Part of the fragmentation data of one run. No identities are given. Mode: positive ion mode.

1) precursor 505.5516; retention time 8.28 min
138.1583 286
180.1982 299
221.0304 280
253.2074 311
346.3838 305
415.0375 286
437.4070 299
443.5341 280
445.5146 512
459.4289 390
489.4982 487
503.5769 639
503.6160 585
505.5512 999

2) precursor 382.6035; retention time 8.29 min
96.1340 709
107.1323 644
111.1268 677
137.1517 628
141.1077 612
153.1900 741
158.0443 709
161.1978 790
212.8337 999
234.9991 741
271.0258 693
278.2995 693
326.3407 628
329.2814 628

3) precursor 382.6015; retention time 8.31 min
123.1261 999
147.1412 560
151.0102 402
156.1258 585
163.1420 439
174.9096 500
179.1070 451
203.1232 512
207.2632 414
271.2618 512
295.2151 451
305.7661 426
313.3394 524
345.3535 695

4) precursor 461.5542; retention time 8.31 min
184.1528 568
191.1519 392
201.1084 607
209.1704 392
221.0333 421
233.2083 392
277.2578 666
291.2136 401
304.1012 401
351.3918 598
401.4621 500
443.5304 598
459.5331 470
461.5497 999

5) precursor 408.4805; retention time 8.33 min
107.1290 357
108.0886 490
137.1358 285
150.1504 490
150.1674 291
151.1594 497
164.1731 454
179.1949 369
192.2203 551
206.2340 999
250.2834 309
272.2823 309
295.2861 303
348.3611 291

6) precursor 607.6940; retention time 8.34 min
129.1278 472
144.1385 509
161.1993 823
215.2274 509
215.2654 721
221.0274 481
239.2888 527
253.2961 453
333.3799 999
384.2678 500
432.5292 490
605.6605 759
606.1601 500
607.6893 647

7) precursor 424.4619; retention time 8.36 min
123.1305 999
133.1463 718
137.1494 812
155.0731 734
167.1039 640
172.0337 796
181.1560 968
187.0816 671
209.2021 671
235.2402 890
250.2231 671
311.3639 749
313.3339 656
383.4098 718

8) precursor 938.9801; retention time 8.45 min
221.2640 101
250.2833 182
251.2916 95
266.2840 160
279.2766 77
294.3026 81
337.3341 77
406.4711 149
408.4821 178
535.5903 79
551.5026 110
553.4908 999
554.4999 608
555.4984 160

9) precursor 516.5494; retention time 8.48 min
202.2084 262
220.2187 217
230.2147 135
248.2336 324
266.2471 269
371.3855 157
373.3970 174
404.3783 209
405.3770 157
424.4207 137
456.5001 466
457.5253 182
487.5222 140
516.5486 999

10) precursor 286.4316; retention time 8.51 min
97.1260 239
102.1323 282
105.1128 300
107.1284 999
116.1555 496
119.1326 245
123.1305 239
129.1256 233
131.1373 239
150.1553 257
184.1906 239
224.2379 239
243.1888 276
258.2078 251

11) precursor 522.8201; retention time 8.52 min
109.0987 72
138.1188 72
153.0915 75
162.2052 70
221.2724 83
265.2243 90
291.3563 83
295.3484 73
332.1664 81
348.3723 80
371.3825 75
467.4688 80
520.4467 73
522.8195 999

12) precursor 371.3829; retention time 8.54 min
95.1257 349
147.0615 189
163.1089 189
189.2085 180
201.1395 169
211.1499 193
211.1875 209
219.1788 197
221.1795 177
231.1610 185
233.1870 177
251.2019 177
335.3264 197
371.3822 999

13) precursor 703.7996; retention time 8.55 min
236.2701 481
279.2467 509
319.3610 675
321.3062 796
357.3993 444
371.3791 888
372.3907 638
377.4006 731
389.4196 611
499.4920 462
554.4186 500
700.7774 777
701.7383 999
701.7930 444

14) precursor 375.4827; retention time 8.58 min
107.1326 999
134.1473 735
179.2136 961
234.1546 848
246.2435 867
261.2424 716
301.2961 886
313.3410 773
317.3437 829
319.3203 811
321.2653 792
331.3507 867
336.8006 811
359.3957 716

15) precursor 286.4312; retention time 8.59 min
102.1323 699
108.0162 719
108.1238 839
114.1413 899
125.1487 779
131.0439 979
135.1335 999
148.1788 919
157.0824 719
196.1850 779
201.0125 999
212.9615 739
241.2496 799
254.2601 859

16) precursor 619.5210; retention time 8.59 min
171.1811 432
176.0329 390
189.2139 457
252.2739 406
273.2686 457
307.3379 406
321.9507 466
337.2647 423
351.8845 457
407.4208 423
424.4618 719
455.4654 390
617.6575 533
619.5222 999

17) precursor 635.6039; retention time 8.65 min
165.1694 639
180.1554 805
217.2206 750
227.0558 708
249.2480 708
349.4022 930
350.3181 653
353.3797 722
491.4593 639
498.4205 819
506.5500 639
532.5635 639
533.6298 680
575.5520 999

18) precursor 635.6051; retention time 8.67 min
155.0742 999
155.0916 384
163.2092 423
227.0480 589
241.0033 423
244.7350 352
275.7429 384
333.3774 346
347.2872 333
385.3382 333
449.5210 352
480.5377 340
575.5577 448
632.6842 340

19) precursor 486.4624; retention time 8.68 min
149.0268 313
169.0896 278
187.2216 262
219.1416 252
229.2292 272
266.2314 272
313.2753 999
331.2924 429
347.2889 903
348.2854 525
349.3018 691
356.2987 252
406.3974 267
486.4556 399

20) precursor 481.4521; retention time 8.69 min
135.1795 197
152.1926 140
165.1092 150
209.1743 153
230.2007 147
249.2521 144
303.2834 144
341.3830 206
348.4176 144
360.4083 137
461.2442 150
466.6764 153
479.4686 459
481.4464 999

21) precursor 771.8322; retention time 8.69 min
97.1093 204
157.0835 196
184.1508 408
216.2693 184
227.2686 204
257.2980 274
335.3966 999
336.3850 180
363.0716 192
415.3684 176
515.6083 196
535.5396 219
609.1254 180
609.6983 290

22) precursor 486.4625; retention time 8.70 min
145.1128 466
189.0880 550
228.1536 542
287.2429 686
313.2840 711
314.2789 745
317.3095 610
331.3688 643
347.2937 728
347.7927 999
349.3048 779
356.8080 559
358.3286 517
484.5320 618

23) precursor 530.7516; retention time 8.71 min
133.1555 400
135.1335 443
219.1965 408
233.2904 521
235.1944 434
248.7800 443
259.2035 686
263.2366 504
303.2410 617
377.4312 443
389.4631 426
513.6064 565
514.6122 408
530.7502 999

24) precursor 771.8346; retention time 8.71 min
119.1348 421
129.1120 492
131.1442 515
229.2920 671
241.2589 429
279.3365 437
284.3020 515
331.3660 866
335.3971 999
337.4109 866
371.2616 476
383.1955 437
387.4622 679
461.5664 429

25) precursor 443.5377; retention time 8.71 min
123.0952 197
132.1628 235
140.1023 197
164.0177 197
181.0569 192
181.2016 197
203.2594 202
219.2673 192
293.2587 207
303.2895 235
329.3788 192
357.3141 288
441.5381 264
443.5355 999

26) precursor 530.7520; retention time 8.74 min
110.1470 666
119.1348 943
193.1662 611
213.1855 632
251.2443 544
267.2249 511
291.2816 655
333.4120 544
364.4358 511
428.9847 488
465.4472 522
491.5211 599
528.6431 522
530.7584 999

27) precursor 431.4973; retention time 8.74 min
119.1370 901
149.1253 940
153.1703 803
159.0368 803
164.1478 921
179.2216 940
237.2288 882
261.2585 842
330.3551 999
336.3077 940
345.4250 882
375.3998 921
389.4316 921
429.4136 901

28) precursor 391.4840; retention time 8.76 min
99.0164 282
123.1305 537
147.0712 288
159.0644 315
179.2173 744
251.2412 349
263.3023 282
277.2599 309
329.2526 288
335.2937 275
340.9779 322
379.0106 409
389.4127 999
389.4651 409

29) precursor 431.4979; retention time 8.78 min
60.9811 276
109.1444 327
140.0599 276
153.0472 283
159.0286 999
187.2259 314
215.2332 289
246.3122 327
312.7951 289
371.4572 327
394.4441 289
412.3453 276
421.0894 289
429.5161 308

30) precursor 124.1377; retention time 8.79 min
106.1075 999
107.1120 444
120.1341 477
122.1452 278

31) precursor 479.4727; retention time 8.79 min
125.0708 139
140.1471 128
181.2043 126
184.1069 128
187.2259 126
193.1609 147
194.1745 156
301.3307 126
402.8295 134
419.4938 131
424.4044 205
431.4536 131
477.5260 311
479.4718 999

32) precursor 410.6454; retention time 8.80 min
111.1517 640
113.0484 749
133.1647 999
141.1503 671
163.1471 796
165.1567 624
173.1687 702
180.1421 656
219.2348 640
277.3010 687
291.3156 796
305.3486 640
339.3186 827
381.8291 765

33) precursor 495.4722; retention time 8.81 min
53.9162 131
121.1529 160
132.1376 123
141.1503 136
165.1976 120
175.1734 128
263.2835 141
291.2340 120
309.2951 118
357.2969 118
379.3361 118
421.4121 136
493.5044 123
495.4751 999

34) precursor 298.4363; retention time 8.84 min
91.0888 999
94.9356 445
102.1324 409
120.1035 505
121.1507 481
125.1487 205
130.1749 493
137.1121 169
158.9891 313
170.8791 156
223.2257 505
237.9559 361
251.2601 590
251.3106 433

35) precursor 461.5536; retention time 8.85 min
82.0812 599
121.1485 625
124.0932 562
125.1442 575
131.1237 562
203.1857 637
235.2280 787
249.2889 612
335.3228 599
347.4034 999
403.4930 687
439.4076 699
445.4701 999
459.5424 874

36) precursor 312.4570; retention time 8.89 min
99.0164 655
135.1081 655
147.0229 999
155.0235 704
155.1524 655
165.1541 852
184.1825 655
195.1854 966
209.1992 720
211.1702 655
219.1759 672
241.2434 802
269.2820 655
291.8730 786

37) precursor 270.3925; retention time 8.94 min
56.0757 739
93.1059 977
107.1264 825
136.0235 739
136.1164 912
141.1243 739
153.1334 999
177.1968 847
192.1219 847
208.0463 803
210.2023 825
225.2585 912
231.1822 782
240.9745 847

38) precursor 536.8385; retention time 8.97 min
93.1155 130
111.1290 120
137.1518 135
153.1703 150
155.0756 115
159.1824 115
163.2132 127
177.1650 120
221.2228 112
236.2273 117
351.3172 120
448.3778 117
495.4847 212
536.8367 999

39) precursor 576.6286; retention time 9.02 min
101.8630 280
210.2196 241
217.0241 212
232.2245 212
370.1541 222
378.4140 251
419.4572 222
441.4211 222
450.5427 217
517.7348 236
520.8055 217
565.5869 212
574.6809 415
576.6279 999

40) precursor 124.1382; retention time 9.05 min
106.1049 197
107.1171 633
121.1420 999
122.1452 197

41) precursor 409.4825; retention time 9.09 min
133.1282 901
147.1751 852
171.1888 753
179.1788 770
195.1768 786
259.3052 770
261.2126 720
269.2680 852
280.2844 770
287.2721 753
311.9283 852
361.3436 720
371.3056 999
407.4009 999

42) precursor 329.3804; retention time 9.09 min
97.1029 739
109.1074 759
119.1394 799
137.1822 719
145.0506 999
149.1521 859
150.1432 899
152.1326 699
163.2132 779
217.9777 819
235.9942 579
269.2125 779
273.2774 859
301.2983 959

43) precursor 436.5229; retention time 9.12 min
121.1512 739
135.1711 999
164.1765 698
193.1615 630
205.0920 712
223.1999 725
234.2800 657
251.2233 657
277.2922 643
278.3207 890
305.2769 630
323.3250 671
323.3859 753
393.3239 643

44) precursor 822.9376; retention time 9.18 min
164.1641 529
238.2283 510
268.3284 460
321.2866 441
347.4109 999
351.3589 627
353.3424 637
371.3041 451
393.1847 490
411.5058 460
438.7136 441
495.5109 735
499.1204 460
530.7499 754

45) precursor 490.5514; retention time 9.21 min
122.1206 58
163.1774 61
171.0663 60
187.1197 59
305.2589 139
317.3145 100
361.3508 999
361.4038 59
362.3521 369
417.4374 348
418.4445 64
473.5271 203
487.5896 75
488.5903 80

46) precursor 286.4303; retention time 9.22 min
76.9403 777
98.1358 574
110.1439 647
123.1672 555
133.1570 611
147.1841 296
185.1996 999
198.2116 870
212.2624 814
221.2736 906
224.2474 537
258.2089 314
284.2834 537

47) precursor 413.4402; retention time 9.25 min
100.1350 350
109.1486 999
121.1558 707
127.1660 678
135.1344 394
184.1437 357
184.1977 321
189.0938 335
205.2100 365
227.2879 357
273.2948 321
295.2460 335
301.2732 503
371.3235 554

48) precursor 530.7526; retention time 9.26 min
207.1908 982
235.2793 660
319.6944 902
361.3464 725
374.4182 821
391.4665 790
409.4177 821
438.7214 692
443.5376 725
461.4687 709
469.5641 757
488.5540 999
495.5199 677
500.5053 692

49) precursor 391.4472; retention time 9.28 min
93.0714 75
109.1448 60
123.1283 77
139.1709 66
149.0852 999
150.0893 154
151.1717 58
208.1784 82
227.8982 66
236.2518 74
257.3130 63
279.2816 103
355.3281 58
389.4131 114

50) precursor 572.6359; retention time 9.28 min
202.2276 46
217.0154 47
230.2076 77
235.2294 82
248.2295 244
249.2334 118
266.2509 163
267.2498 50
400.4136 73
460.4607 132
461.4583 80
512.5880 82
513.5933 46
572.6348 999

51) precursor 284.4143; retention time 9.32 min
95.1277 773
98.1330 773
111.0304 923
124.1620 999
155.0806 829
162.1672 867
184.1797 754
189.2386 547
224.1992 603
224.2395 961
228.2739 811
239.2627 603
240.2706 811
268.2802 679

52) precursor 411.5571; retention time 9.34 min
109.1454 999
119.0913 589
126.9678 350
179.1800 500
189.1729 500
189.2085 450
206.1301 430
230.2087 519
251.2318 390
322.3759 470
341.3787 410
352.3141 470
394.4720 500
395.4727 380

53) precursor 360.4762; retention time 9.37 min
96.9954 736
110.1018 771
119.0182 876
123.1326 929
126.1221 999
149.1138 719
159.0323 894
184.1857 876
245.2513 771
277.3241 701
279.2899 929
299.3194 683
301.2648 771
345.3431 648

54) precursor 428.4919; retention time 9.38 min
131.0560 699
144.1607 932
146.1584 899
165.1265 832
172.1831 866
176.1470 666
179.2061 732
230.1606 649
291.2849 766
299.2505 882
323.3448 666
371.3837 666
381.4551 999
387.4576 632

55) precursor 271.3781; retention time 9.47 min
95.1258 391
121.1507 999
133.0430 369
140.1659 489
150.1602 369
153.1260 510
178.1546 337
187.2260 554
197.1872 337
203.1885 315
214.1716 282

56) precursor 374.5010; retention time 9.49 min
89.0655 222
104.1072 153
105.1129 161
117.1185 161
132.1346 436
133.1460 168
145.1632 176
150.1543 999
151.1570 168
188.2214 184
191.2015 180
240.1780 157
261.2618 207
317.3068 168

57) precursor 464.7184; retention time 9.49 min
141.1113 86
155.1400 90
165.1592 97
179.2163 84
182.2132 99
191.1905 88
193.1358 97
229.1469 97
237.2319 90
337.3065 94
349.3502 94
414.3809 107
420.4607 97
464.7126 999

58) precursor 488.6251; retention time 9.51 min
107.0893 516
113.1059 505
157.1572 560
193.2104 560
230.2812 516
319.2857 955
351.1867 505
375.3715 746
384.4357 560
389.4710 933
401.4684 571
431.4850 516
432.4631 593
486.5687 999

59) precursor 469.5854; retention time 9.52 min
116.1006 673
147.1436 558
161.1953 536
209.1733 536
217.1268 526
224.2201 505
302.1432 579
343.6959 526
357.2857 515
387.4506 505
412.4424 505
466.7283 999
467.5151 526
468.0016 505

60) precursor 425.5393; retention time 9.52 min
121.1507 749
123.0886 766
123.1328 766
126.0432 749
177.1624 666
181.2311 999
189.1758 716
221.0304 666
229.1951 799
269.3213 699
291.2794 699
296.2763 699
323.2951 666
364.3256 666

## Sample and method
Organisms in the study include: Acropora, Porites
MS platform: maXis
Study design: Coral holobionts on remote reef islands were sampled along transects across the interface with competing algae or other corals. Samples A to E run from coral, through the interaction zone, into the competitor. The study tests how self versus non-self interactions change the coral metabolome.
Sample: setting: Vostok island; material: coral or algae tissue disc; transect sample: C; extract: 70% methanol; method: maXis qTOF positive mode
Dataset: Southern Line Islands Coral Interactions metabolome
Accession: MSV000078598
